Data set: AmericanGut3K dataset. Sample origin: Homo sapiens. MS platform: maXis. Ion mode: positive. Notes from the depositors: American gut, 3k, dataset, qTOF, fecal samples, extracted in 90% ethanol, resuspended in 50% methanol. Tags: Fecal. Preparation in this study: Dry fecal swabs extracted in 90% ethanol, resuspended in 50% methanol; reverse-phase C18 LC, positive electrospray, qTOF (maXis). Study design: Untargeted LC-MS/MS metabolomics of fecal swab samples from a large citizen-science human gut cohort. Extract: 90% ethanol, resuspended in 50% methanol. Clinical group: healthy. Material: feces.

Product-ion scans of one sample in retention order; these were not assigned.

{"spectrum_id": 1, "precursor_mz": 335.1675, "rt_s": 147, "msms": [[81.068, 3], [131.048, 4], [151.092, 4], [162.007, 4], [262.116, 3], [262.898, 3], [271.005, 3], [276.134, 3], [287.004, 3], [290.008, 5], [295.985, 3], [299.077, 7], [302.251, 5], [303.087, 3], [303.140, 19], [304.141, 8], [313.208, 7], [317.304, 3], [323.084, 5], [333.112, 11], [333.148, 6], [335.167, 100]]}

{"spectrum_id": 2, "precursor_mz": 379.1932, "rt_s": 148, "msms": [[190.059, 7], [195.028, 8], [197.024, 8], [202.078, 6], [217.111, 9], [236.985, 10], [265.109, 9], [293.127, 10], [313.215, 6], [317.121, 9], [320.045, 6], [327.201, 6], [337.165, 6], [338.082, 6], [356.046, 8], [358.109, 9], [361.148, 12], [362.148, 9], [377.015, 7], [377.140, 40], [377.193, 9], [379.194, 100]]}

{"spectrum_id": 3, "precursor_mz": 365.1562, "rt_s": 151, "msms": [[305.161, 3], [319.134, 3], [363.101, 2], [363.162, 100], [365.157, 91]]}

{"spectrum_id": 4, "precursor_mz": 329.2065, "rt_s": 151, "msms": [[87.042, 2], [89.059, 92], [90.062, 6], [107.069, 3], [133.085, 100], [134.089, 9], [177.112, 44], [178.115, 3], [195.123, 3], [221.138, 7], [222.140, 2], [239.149, 9], [283.173, 7], [327.201, 78], [329.206, 4]]}

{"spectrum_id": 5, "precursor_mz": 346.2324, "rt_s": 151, "msms": [[89.059, 53], [90.062, 3], [133.085, 45], [134.088, 6], [177.111, 19], [178.113, 2], [183.077, 3], [221.138, 4], [239.149, 3], [283.174, 5], [327.201, 100], [328.204, 30], [329.207, 6], [344.229, 6]]}

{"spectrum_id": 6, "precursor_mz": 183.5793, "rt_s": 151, "msms": [[82.021, 4], [95.083, 4], [104.027, 4], [113.036, 5], [113.962, 9], [117.037, 9], [118.999, 5], [122.060, 4], [126.043, 16], [135.047, 6], [136.010, 5], [139.051, 29], [141.958, 7], [145.018, 11], [147.020, 6], [151.039, 5], [152.060, 15], [153.064, 6], [159.967, 8], [161.064, 100], [163.027, 19], [181.020, 4]]}

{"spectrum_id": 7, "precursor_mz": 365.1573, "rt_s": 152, "msms": [[305.157, 7], [363.162, 100], [365.157, 14]]}

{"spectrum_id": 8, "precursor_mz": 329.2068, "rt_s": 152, "msms": [[87.043, 4], [89.059, 100], [90.062, 5], [107.068, 3], [133.085, 98], [134.089, 10], [151.097, 3], [177.112, 35], [178.115, 3], [221.138, 8], [222.144, 2], [239.147, 8], [283.174, 7], [327.201, 91], [329.208, 4]]}

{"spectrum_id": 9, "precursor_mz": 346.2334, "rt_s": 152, "msms": [[89.059, 45], [90.063, 3], [133.085, 46], [134.088, 3], [177.112, 22], [178.116, 3], [221.136, 4], [239.148, 3], [283.173, 6], [327.201, 100], [328.204, 39], [329.207, 5], [344.228, 4]]}

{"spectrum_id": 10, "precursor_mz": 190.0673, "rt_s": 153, "msms": [[97.023, 4], [117.053, 4], [126.043, 22], [127.045, 3], [132.958, 3], [139.051, 21], [143.003, 5], [145.019, 5], [146.042, 3], [148.055, 7], [149.022, 3], [152.058, 6], [155.045, 3], [161.066, 18], [162.073, 3], [163.028, 4], [166.983, 4], [167.977, 6], [168.055, 11], [179.005, 5], [187.024, 3], [190.067, 100]]}

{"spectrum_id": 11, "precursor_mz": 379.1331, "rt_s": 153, "msms": [[183.076, 2], [187.026, 3], [189.045, 2], [207.051, 2], [251.072, 3], [277.098, 4], [278.096, 3], [293.066, 3], [319.135, 15], [336.246, 2], [377.092, 3], [377.141, 100], [379.133, 55]]}

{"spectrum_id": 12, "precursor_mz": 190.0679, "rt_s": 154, "msms": [[100.990, 9], [105.956, 4], [106.904, 5], [126.042, 7], [135.046, 10], [139.049, 26], [140.049, 10], [143.005, 11], [148.059, 15], [149.058, 7], [151.030, 7], [161.066, 48], [167.967, 4], [171.023, 8], [181.043, 7], [190.068, 100]]}

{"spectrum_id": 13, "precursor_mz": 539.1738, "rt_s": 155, "msms": [[113.060, 3], [142.936, 5], [213.053, 3], [220.963, 3], [239.076, 5], [241.069, 3], [272.977, 3], [309.091, 2], [312.957, 3], [351.105, 2], [362.042, 3], [363.132, 3], [415.796, 4], [419.220, 7], [437.230, 5], [439.247, 3], [451.127, 3], [460.217, 3], [500.041, 2], [523.212, 3], [537.185, 5], [539.173, 100]]}

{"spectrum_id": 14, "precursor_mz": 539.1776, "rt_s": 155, "msms": [[229.129, 2], [242.922, 3], [243.115, 2], [362.060, 2], [371.148, 2], [376.950, 3], [383.226, 2], [419.227, 12], [420.235, 3], [437.243, 3], [438.225, 3], [439.109, 3], [439.174, 2], [439.234, 3], [447.156, 2], [461.067, 2], [491.957, 3], [493.557, 3], [498.487, 2], [523.250, 2], [537.207, 4], [539.176, 100]]}

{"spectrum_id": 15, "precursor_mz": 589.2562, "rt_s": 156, "msms": [[148.073, 9], [202.101, 7], [217.111, 8], [245.932, 9], [307.089, 8], [323.085, 7], [338.100, 8], [349.185, 11], [371.224, 8], [434.007, 9], [437.236, 21], [475.210, 8], [492.179, 7], [501.292, 9], [527.230, 14], [529.172, 13], [541.046, 9], [557.770, 10], [576.925, 8], [586.052, 7], [586.231, 11], [589.258, 100]]}

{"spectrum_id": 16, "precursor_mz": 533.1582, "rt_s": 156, "msms": [[127.075, 4], [134.021, 4], [141.084, 4], [145.085, 5], [152.997, 4], [161.067, 5], [189.046, 4], [221.051, 5], [233.071, 9], [243.117, 4], [251.081, 10], [393.211, 7], [418.977, 4], [437.236, 100], [438.228, 9], [453.213, 9], [454.207, 5], [471.168, 4], [479.487, 4], [486.272, 4], [530.201, 6], [531.205, 8]]}

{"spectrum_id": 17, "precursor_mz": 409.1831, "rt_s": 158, "msms": [[407.188, 100], [409.184, 73]]}

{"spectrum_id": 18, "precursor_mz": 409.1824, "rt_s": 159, "msms": [[349.184, 7], [350.185, 3], [407.189, 100], [409.184, 62]]}

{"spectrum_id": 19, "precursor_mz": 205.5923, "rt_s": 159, "msms": [[91.021, 3], [100.991, 3], [103.041, 4], [124.991, 6], [126.043, 4], [135.048, 6], [139.049, 14], [140.052, 4], [142.999, 9], [145.017, 9], [148.057, 13], [152.060, 11], [161.065, 100], [163.028, 25], [181.037, 9], [183.078, 66], [187.029, 6], [189.044, 22], [190.047, 3]]}

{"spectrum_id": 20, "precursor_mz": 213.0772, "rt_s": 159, "msms": [[116.963, 7], [117.064, 12], [126.042, 10], [137.036, 16], [138.032, 9], [139.051, 11], [147.036, 27], [152.058, 9], [154.048, 13], [156.979, 12], [158.976, 11], [160.050, 6], [161.065, 43], [168.054, 10], [180.002, 7], [183.077, 12], [187.008, 12], [188.005, 8], [205.011, 17], [206.021, 9], [209.073, 15], [213.078, 100]]}

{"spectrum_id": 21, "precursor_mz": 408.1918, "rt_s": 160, "msms": [[349.183, 61], [350.185, 9], [408.191, 100]]}

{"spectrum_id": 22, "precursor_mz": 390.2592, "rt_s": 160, "msms": [[89.059, 37], [133.085, 38], [177.111, 22], [178.116, 2], [221.138, 5], [283.174, 3], [327.200, 3], [371.227, 100], [372.231, 21], [373.233, 4], [388.253, 16]]}

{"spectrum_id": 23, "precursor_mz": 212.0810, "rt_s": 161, "msms": [[81.071, 2], [116.021, 2], [130.045, 2], [138.132, 2], [139.052, 8], [149.058, 2], [152.012, 2], [152.061, 3], [153.037, 3], [156.009, 3], [159.049, 2], [161.066, 9], [162.065, 3], [168.058, 8], [182.059, 3], [183.080, 21], [189.042, 3], [199.091, 2], [201.070, 2], [202.968, 4], [207.057, 6], [212.081, 100]]}

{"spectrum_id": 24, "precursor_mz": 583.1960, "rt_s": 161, "msms": [[129.072, 4], [130.066, 3], [156.007, 4], [227.124, 3], [267.173, 4], [271.028, 3], [323.056, 4], [326.122, 4], [331.161, 3], [361.209, 4], [463.259, 20], [464.268, 4], [465.273, 3], [481.262, 9], [483.280, 5], [485.149, 3], [520.046, 3], [536.968, 3], [567.307, 3], [581.129, 4], [581.210, 4], [583.203, 100]]}

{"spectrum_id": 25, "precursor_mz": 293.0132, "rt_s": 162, "msms": [[97.027, 6], [193.017, 6], [193.139, 7], [221.116, 6], [251.088, 5], [276.037, 8], [293.016, 100]]}

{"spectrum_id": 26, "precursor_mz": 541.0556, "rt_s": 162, "msms": [[108.045, 3], [116.026, 4], [156.011, 52], [157.013, 3], [271.031, 100], [272.033, 12], [273.027, 10]]}

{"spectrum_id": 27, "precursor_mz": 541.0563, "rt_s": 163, "msms": [[108.043, 3], [156.011, 41], [157.014, 4], [271.031, 100], [272.032, 15], [273.028, 8]]}

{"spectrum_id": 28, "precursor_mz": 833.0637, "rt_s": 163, "msms": [[293.014, 100], [294.016, 14], [295.010, 10], [311.024, 4], [563.038, 17], [564.039, 4], [565.038, 2]]}

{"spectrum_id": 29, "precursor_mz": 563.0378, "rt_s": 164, "msms": [[89.058, 2], [156.011, 5], [159.120, 3], [267.099, 2], [271.038, 2], [273.029, 4], [292.120, 4], [293.014, 100], [294.014, 14], [295.010, 18], [296.008, 2], [311.020, 5], [401.110, 3], [434.429, 2], [452.153, 2], [549.262, 5]]}

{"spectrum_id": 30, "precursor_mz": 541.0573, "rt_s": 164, "msms": [[108.042, 2], [116.023, 3], [156.010, 46], [157.013, 6], [271.031, 100], [272.033, 18], [273.032, 11]]}

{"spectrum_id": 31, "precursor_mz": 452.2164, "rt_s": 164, "msms": [[95.018, 4], [199.097, 3], [225.095, 3], [228.955, 3], [290.079, 3], [294.029, 3], [308.968, 2], [314.992, 2], [323.228, 2], [363.165, 4], [379.198, 2], [383.111, 3], [389.185, 3], [392.467, 3], [395.170, 3], [407.190, 10], [416.046, 3], [431.058, 2], [437.229, 3], [450.228, 5], [450.316, 3], [452.218, 100]]}

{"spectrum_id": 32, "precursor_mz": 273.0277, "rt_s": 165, "msms": [[92.049, 17], [93.052, 5], [108.044, 23], [109.046, 4], [113.058, 4], [115.020, 4], [116.033, 7], [117.027, 6], [147.078, 5], [156.010, 100], [157.013, 40], [158.007, 18], [159.008, 6], [163.983, 5], [168.010, 6], [179.969, 8], [181.030, 3], [201.087, 3], [230.132, 3], [237.221, 4], [271.029, 19], [273.028, 24]]}

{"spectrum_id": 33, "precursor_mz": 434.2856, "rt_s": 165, "msms": [[89.059, 28], [133.085, 36], [134.089, 2], [177.112, 20], [221.138, 7], [227.104, 3], [265.165, 3], [309.190, 2], [327.200, 3], [371.227, 4], [415.254, 100], [416.257, 25], [417.259, 6], [432.281, 33]]}

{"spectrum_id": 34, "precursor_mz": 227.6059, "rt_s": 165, "msms": [[89.058, 5], [124.996, 5], [139.051, 23], [143.004, 6], [145.016, 26], [152.060, 6], [161.014, 6], [161.064, 53], [162.068, 6], [163.028, 19], [177.052, 8], [179.882, 4], [181.036, 22], [181.073, 13], [183.078, 64], [184.076, 5], [189.042, 21], [199.085, 14], [205.090, 100], [206.023, 6], [207.053, 37], [225.063, 5]]}

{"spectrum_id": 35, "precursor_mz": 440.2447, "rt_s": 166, "msms": [[437.236, 76], [438.240, 100], [440.245, 3]]}

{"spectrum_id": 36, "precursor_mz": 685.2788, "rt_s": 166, "msms": [[89.058, 15], [133.086, 37], [156.013, 15], [165.018, 6], [177.113, 12], [221.141, 6], [247.075, 7], [259.084, 5], [271.028, 15], [273.045, 5], [309.019, 5], [339.120, 6], [364.170, 6], [415.250, 100], [416.250, 18], [476.128, 5], [479.102, 5], [480.751, 5], [517.109, 5], [622.029, 7], [632.596, 6], [666.782, 6]]}

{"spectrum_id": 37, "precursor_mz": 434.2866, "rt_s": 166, "msms": [[89.059, 32], [133.085, 39], [134.088, 2], [177.111, 20], [221.138, 7], [227.104, 3], [265.163, 2], [327.201, 4], [371.228, 4], [415.254, 100], [416.258, 24], [417.258, 4], [432.280, 33]]}

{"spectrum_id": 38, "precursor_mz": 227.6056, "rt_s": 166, "msms": [[100.996, 5], [126.039, 10], [139.053, 20], [145.017, 39], [148.057, 8], [149.012, 8], [152.061, 6], [159.022, 5], [161.066, 45], [162.065, 10], [163.029, 29], [181.038, 20], [181.078, 6], [183.077, 91], [189.042, 16], [193.034, 5], [196.083, 7], [199.091, 17], [205.091, 100], [207.052, 61], [208.055, 7], [225.064, 6]]}

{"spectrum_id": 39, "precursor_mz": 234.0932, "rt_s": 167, "msms": [[89.057, 8], [117.035, 6], [133.019, 5], [133.033, 6], [139.053, 13], [140.051, 6], [145.016, 9], [147.033, 8], [150.935, 4], [161.067, 15], [174.078, 9], [176.029, 6], [181.035, 4], [183.077, 58], [186.933, 4], [189.043, 6], [205.090, 14], [206.096, 5], [212.082, 14], [224.102, 4], [225.089, 5], [234.094, 100]]}

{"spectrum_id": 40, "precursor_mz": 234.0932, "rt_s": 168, "msms": [[139.046, 22], [145.013, 4], [159.054, 9], [160.075, 8], [161.062, 13], [162.071, 6], [163.028, 5], [168.048, 6], [172.039, 3], [174.001, 7], [181.042, 7], [183.048, 7], [183.072, 15], [196.084, 6], [203.076, 7], [205.089, 14], [207.056, 5], [229.996, 6], [234.093, 100]]}

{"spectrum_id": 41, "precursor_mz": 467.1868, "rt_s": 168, "msms": [[119.075, 2], [181.086, 2], [349.181, 3], [407.186, 9], [408.191, 2], [409.176, 4], [465.193, 100], [467.189, 50]]}

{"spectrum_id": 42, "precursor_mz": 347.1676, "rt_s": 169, "msms": [[89.059, 2], [119.049, 3], [148.076, 2], [167.082, 3], [184.021, 3], [203.126, 3], [233.059, 2], [258.967, 2], [278.971, 4], [281.020, 3], [287.123, 2], [292.923, 2], [293.201, 3], [298.035, 2], [300.129, 3], [301.044, 2], [324.019, 2], [330.157, 2], [332.272, 2], [345.151, 13], [347.170, 100]]}

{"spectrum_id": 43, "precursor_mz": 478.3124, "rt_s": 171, "msms": [[87.043, 3], [89.059, 42], [90.063, 2], [133.086, 51], [134.090, 3], [177.112, 25], [178.114, 2], [221.138, 7], [265.163, 4], [309.186, 2], [371.229, 2], [415.252, 4], [459.280, 100], [460.283, 26], [461.285, 5], [476.306, 42], [478.315, 4]]}

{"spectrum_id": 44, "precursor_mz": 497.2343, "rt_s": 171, "msms": [[393.208, 3], [451.215, 3], [495.241, 100], [497.237, 54]]}

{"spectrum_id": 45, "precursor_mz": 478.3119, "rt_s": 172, "msms": [[87.043, 3], [89.059, 43], [131.069, 2], [133.085, 46], [134.089, 3], [177.112, 22], [178.115, 2], [221.139, 8], [249.116, 4], [265.164, 4], [309.191, 3], [371.225, 3], [415.252, 4], [459.280, 100], [460.283, 24], [461.287, 6], [476.306, 53], [478.310, 3]]}

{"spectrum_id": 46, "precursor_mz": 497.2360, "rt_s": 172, "msms": [[495.188, 5], [495.240, 99], [497.236, 100]]}

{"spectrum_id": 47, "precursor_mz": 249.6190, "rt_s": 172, "msms": [[89.060, 6], [117.038, 5], [126.044, 8], [127.003, 4], [139.050, 8], [145.017, 23], [161.065, 46], [163.030, 18], [164.032, 4], [167.020, 4], [174.076, 10], [181.040, 9], [183.077, 27], [189.043, 37], [193.067, 5], [196.083, 14], [205.090, 29], [207.053, 43], [218.099, 7], [225.065, 4], [227.104, 100], [233.072, 37]]}

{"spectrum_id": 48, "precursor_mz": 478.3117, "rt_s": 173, "msms": [[87.044, 3], [89.059, 43], [90.062, 3], [133.085, 48], [134.089, 4], [177.111, 27], [178.114, 2], [221.138, 9], [249.116, 2], [265.163, 5], [309.189, 2], [327.202, 2], [371.227, 3], [415.255, 4], [459.280, 100], [460.283, 24], [461.284, 5], [476.307, 48], [478.312, 3]]}

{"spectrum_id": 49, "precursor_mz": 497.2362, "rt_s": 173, "msms": [[437.237, 9], [495.241, 100], [497.237, 20]]}

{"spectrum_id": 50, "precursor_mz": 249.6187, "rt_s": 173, "msms": [[107.081, 5], [143.927, 9], [145.014, 18], [148.057, 6], [152.054, 5], [152.180, 6], [161.065, 45], [163.027, 45], [183.079, 39], [184.082, 5], [189.042, 29], [196.084, 19], [205.091, 76], [207.053, 57], [208.058, 10], [218.098, 8], [219.072, 6], [227.103, 100], [228.102, 9], [231.059, 5], [233.070, 63], [237.063, 10]]}

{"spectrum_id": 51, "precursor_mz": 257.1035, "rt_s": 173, "msms": [[138.032, 16], [139.052, 29], [145.023, 19], [146.040, 23], [147.038, 59], [160.041, 18], [162.063, 16], [168.050, 44], [174.074, 40], [177.005, 17], [179.003, 30], [181.063, 41], [204.074, 26], [205.087, 51], [207.051, 18], [224.021, 18], [225.089, 32], [226.080, 16], [227.104, 53], [233.069, 22], [240.195, 20], [257.105, 100]]}

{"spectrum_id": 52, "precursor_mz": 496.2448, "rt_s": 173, "msms": [[437.236, 48], [438.236, 5], [496.244, 100]]}

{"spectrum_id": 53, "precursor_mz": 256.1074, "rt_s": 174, "msms": [[139.054, 8], [146.037, 9], [148.056, 5], [152.047, 4], [155.048, 3], [156.043, 3], [161.039, 4], [161.060, 3], [177.040, 4], [178.998, 6], [189.043, 5], [190.058, 5], [203.080, 3], [204.075, 3], [205.042, 5], [205.076, 9], [222.074, 4], [225.084, 4], [227.104, 3], [233.071, 7], [251.078, 6], [256.107, 100]]}

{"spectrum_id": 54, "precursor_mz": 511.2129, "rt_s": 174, "msms": [[139.034, 2], [164.038, 2], [164.213, 2], [193.003, 2], [205.018, 2], [217.103, 2], [231.033, 3], [231.075, 2], [265.109, 3], [267.990, 3], [288.086, 3], [310.915, 3], [325.907, 2], [380.711, 2], [406.128, 2], [423.982, 2], [424.155, 3], [437.245, 3], [451.217, 11], [506.200, 3], [509.222, 100], [511.214, 73]]}

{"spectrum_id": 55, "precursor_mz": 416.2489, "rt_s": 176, "msms": [[87.041, 22], [89.059, 45], [131.068, 11], [133.085, 100], [164.018, 8], [177.114, 12], [193.960, 9], [220.955, 9], [240.096, 10], [242.107, 12], [265.167, 12], [267.056, 11], [305.152, 14], [327.209, 12], [349.176, 12], [371.222, 38], [372.228, 10], [381.123, 9], [399.229, 100], [400.238, 13], [405.704, 21], [416.252, 61]]}

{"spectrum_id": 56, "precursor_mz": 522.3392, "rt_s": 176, "msms": [[87.043, 3], [89.059, 41], [133.085, 47], [134.089, 3], [177.112, 22], [221.138, 8], [265.165, 3], [309.188, 3], [415.253, 3], [459.280, 4], [503.306, 100], [504.309, 24], [505.310, 5], [520.333, 86], [522.338, 5]]}

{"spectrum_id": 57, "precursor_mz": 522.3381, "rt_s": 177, "msms": [[87.043, 3], [89.059, 44], [131.069, 2], [133.085, 46], [134.089, 3], [177.111, 22], [178.115, 2], [221.138, 7], [265.164, 4], [271.130, 4], [309.191, 3], [353.218, 2], [415.254, 3], [459.279, 3], [503.306, 100], [504.309, 23], [505.312, 5], [520.333, 90], [522.338, 5]]}

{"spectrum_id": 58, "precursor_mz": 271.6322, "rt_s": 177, "msms": [[89.060, 7], [145.017, 22], [156.012, 7], [161.064, 46], [163.027, 25], [174.072, 19], [181.039, 14], [183.076, 26], [184.081, 6], [189.044, 23], [196.086, 19], [205.091, 21], [207.052, 30], [211.042, 5], [218.098, 14], [225.060, 6], [227.104, 38], [231.052, 7], [233.068, 32], [249.117, 100], [250.114, 8], [251.078, 35]]}

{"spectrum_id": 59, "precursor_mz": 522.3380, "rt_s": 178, "msms": [[87.044, 2], [89.059, 37], [133.085, 42], [134.088, 3], [177.112, 21], [178.116, 2], [221.138, 6], [265.165, 5], [309.189, 4], [415.254, 3], [459.281, 3], [503.306, 100], [504.309, 23], [505.312, 4], [520.332, 89], [522.338, 5]]}

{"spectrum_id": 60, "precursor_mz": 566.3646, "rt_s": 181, "msms": [[89.059, 22], [133.085, 27], [177.112, 13], [221.138, 5], [265.164, 3], [309.189, 3], [547.333, 67], [548.336, 18], [549.338, 4], [564.359, 100], [566.365, 6]]}

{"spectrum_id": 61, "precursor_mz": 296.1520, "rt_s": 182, "msms": [[89.059, 19], [111.041, 8], [134.093, 7], [137.959, 6], [138.037, 11], [163.059, 7], [169.041, 9], [176.066, 8], [199.089, 7], [207.056, 11], [210.111, 7], [230.011, 6], [234.066, 7], [237.067, 8], [253.096, 6], [257.249, 6], [267.051, 6], [272.126, 6], [273.122, 8], [294.102, 9], [294.146, 75], [296.154, 100]]}

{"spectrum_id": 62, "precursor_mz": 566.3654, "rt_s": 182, "msms": [[89.059, 25], [133.085, 26], [177.111, 14], [221.138, 5], [265.164, 3], [309.190, 2], [547.333, 65], [548.336, 17], [549.339, 4], [564.359, 100], [566.365, 6]]}

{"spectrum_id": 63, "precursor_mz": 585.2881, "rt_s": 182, "msms": [[525.288, 9], [583.294, 100], [585.290, 53]]}
